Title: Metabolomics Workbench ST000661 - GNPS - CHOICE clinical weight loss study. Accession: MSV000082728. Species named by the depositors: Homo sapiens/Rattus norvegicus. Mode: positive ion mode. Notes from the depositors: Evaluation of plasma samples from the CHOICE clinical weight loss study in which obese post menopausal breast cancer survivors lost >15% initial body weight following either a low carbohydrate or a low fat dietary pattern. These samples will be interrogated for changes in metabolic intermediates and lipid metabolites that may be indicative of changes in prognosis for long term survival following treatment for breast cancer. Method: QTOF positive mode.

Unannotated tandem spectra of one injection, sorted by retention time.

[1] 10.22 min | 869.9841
263.2528:0.28 525.4683:0.23
575.4852:0.47 575.5140:0.20
577.5231:0.56 599.5009:0.31
739.6305:0.20 851.7153:0.43
855.7206:0.32 855.7574:1.00

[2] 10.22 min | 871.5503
523.4725:0.12 524.4707:0.10
573.4895:0.18 574.4907:0.13
575.5031:1.00 577.5123:0.27
599.5021:0.67 601.5350:0.08
855.7429:0.12 855.7722:0.12

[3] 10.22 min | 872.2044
261.2231:0.03 263.2383:0.04
313.2703:0.03 337.2757:0.03
573.4838:0.12 575.5018:1.00
577.5187:0.13 599.5004:0.83
601.5190:0.11 855.7389:0.38

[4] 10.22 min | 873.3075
263.2375:0.03 573.4864:0.12
575.5029:1.00 576.5060:0.04
577.5179:0.10 599.5027:0.65
600.5070:0.03 601.5173:0.07
837.7320:0.02 855.7421:0.22

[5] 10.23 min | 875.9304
575.4995:0.28 576.5057:0.66
577.5095:1.00 578.5134:0.86
579.5242:0.12 580.5258:0.08
600.5054:0.30 601.5096:0.65
602.5139:0.65 858.7519:0.65

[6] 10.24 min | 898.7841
263.2367:0.16 337.2729:0.12
339.2886:0.13 575.5015:0.13
599.4998:0.95 600.5382:0.14
601.5151:0.73 863.7448:0.23
881.7534:1.00 898.7800:0.52

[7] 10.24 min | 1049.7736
116.9682:0.09 195.0359:1.00
313.2694:0.12 575.4996:0.78
577.5147:0.19 601.5151:0.09
623.5034:0.15 625.5140:0.28
649.5201:0.26 1049.7635:0.50

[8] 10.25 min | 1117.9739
195.0397:0.03 237.0820:0.02
525.4814:0.03 573.4932:0.03
575.5021:0.06 601.5073:0.03
837.7280:0.03 837.7574:0.04
861.7315:0.16 1117.9703:1.00

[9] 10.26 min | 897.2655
311.2382:0.09 313.2734:0.07
549.4884:0.09 551.5013:1.00
575.4990:0.07 599.5029:0.29
601.5193:0.12 623.5001:0.64
879.7419:0.15 881.7537:0.16

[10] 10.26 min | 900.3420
576.5056:0.05 599.5025:0.31
600.5063:0.63 601.5179:0.51
602.5211:1.00 603.5319:0.05
604.5367:0.08 626.5214:0.05
864.7486:0.04 882.7602:0.36

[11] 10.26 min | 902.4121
599.4991:0.12 600.5049:0.31
601.5104:0.70 602.5170:1.00
603.5255:0.74 604.5277:0.62
605.5389:0.08 627.5261:0.04
884.7643:0.47 900.7929:0.05

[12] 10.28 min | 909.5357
600.5228:0.17 601.5283:0.17
626.5219:0.35 628.5435:0.30
653.5490:0.29 827.6973:0.59
890.7677:0.25 891.7050:0.28
891.7629:0.51 904.7372:1.00

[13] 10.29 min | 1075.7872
116.9683:0.07 195.0367:1.00
1075.7815:0.73

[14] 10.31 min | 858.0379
552.5033:0.17 553.5187:0.15
575.4993:1.00 576.5035:0.11
577.5176:0.18 600.5064:0.13
601.5159:0.80 603.5359:0.50
839.7497:0.40 854.7266:0.99

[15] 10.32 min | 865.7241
264.2776:0.04 549.4741:0.03
561.4891:0.08 563.5079:0.17
573.4915:0.04 577.5228:0.03
582.5251:0.03 587.5032:0.10
601.5169:0.07 865.7195:1.00

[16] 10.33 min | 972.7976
295.2511:0.02 313.2614:0.02
575.5311:0.04 576.5054:0.03
577.5091:0.02 625.5190:0.34
625.5613:0.04 627.5320:0.07
955.7972:0.03 972.7944:1.00

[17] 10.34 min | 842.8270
264.2700:0.23 264.3072:0.01
313.3007:0.01 364.3589:0.02
549.4831:0.02 551.4987:0.01
586.5906:0.16 614.6327:0.08
656.5514:0.01 842.8315:1.00

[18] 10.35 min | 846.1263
264.2696:1.00 264.2900:0.22
265.2750:0.93 575.4945:0.66
575.5310:0.16 588.6078:0.33
589.5802:0.33 617.6292:0.34

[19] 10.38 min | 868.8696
262.2543:1.00 264.2685:0.16
392.3861:0.08 586.5899:0.06
612.6073:0.89 614.6235:0.12
630.6185:0.06

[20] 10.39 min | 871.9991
262.2536:0.74 263.2617:0.54
574.4924:0.46 575.4972:0.50
577.5211:1.00 599.4977:0.44
600.5153:0.36 612.6015:0.94
614.6202:0.33 615.6207:0.33

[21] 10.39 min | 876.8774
575.5020:0.37 576.5055:0.87
577.5096:0.99 578.5200:0.82
579.5239:0.82 601.5184:0.32
602.5208:0.90 603.5241:1.00
605.5389:0.08 859.7630:0.32

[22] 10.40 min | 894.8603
262.2539:0.11 264.2686:0.08
392.3895:0.01 612.6044:0.11
614.6214:0.07 892.0074:0.01
894.8610:1.00

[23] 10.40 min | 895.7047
262.2537:0.19 263.2569:0.07
264.2683:0.15 265.2738:0.05
392.3824:0.03 612.6049:0.10
613.6096:0.11 614.6107:0.08
615.6232:0.11 895.7142:1.00

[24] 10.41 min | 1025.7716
116.9719:0.08 195.0368:1.00
575.5098:0.19 601.5176:0.46
603.5427:0.27 629.5461:0.37
651.5341:0.33 653.5562:0.21
1008.7233:0.09 1025.7831:0.47

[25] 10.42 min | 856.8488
250.2566:0.01 264.2695:0.27
265.2653:0.01 378.3701:0.02
600.6082:0.24 611.5349:0.01
854.1066:0.01 856.8455:1.00

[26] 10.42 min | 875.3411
263.2374:0.03 573.4861:0.04
575.5024:0.93 576.5045:0.04
577.5181:0.90 578.5225:0.04
601.5181:1.00 602.5217:0.04
603.5329:0.06 857.7569:0.10

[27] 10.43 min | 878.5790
575.5007:0.37 577.5123:1.00
578.5123:0.66 579.5246:0.77
580.5285:0.59 581.5309:0.34
601.5147:0.42 603.5251:0.68
604.5282:0.76 605.5261:0.41

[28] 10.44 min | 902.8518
599.5003:0.08 600.5049:0.24
601.5132:0.57 602.5197:0.85
603.5242:1.00 604.5353:0.69
605.5382:0.62 867.7676:0.07
885.7779:0.45 899.9381:0.05

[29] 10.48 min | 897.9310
575.5035:0.29 576.5030:0.15
589.5158:1.00 591.5322:0.96
599.5038:0.29 600.5045:0.48
601.5170:0.95 603.5314:0.55
615.5320:0.44 880.7413:0.27

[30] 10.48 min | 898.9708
313.2643:0.05 339.2903:0.03
551.5023:0.32 577.5176:0.16
599.5030:0.61 601.5176:1.00
603.5326:0.04 625.5168:0.22
863.7488:0.03 881.7577:0.36
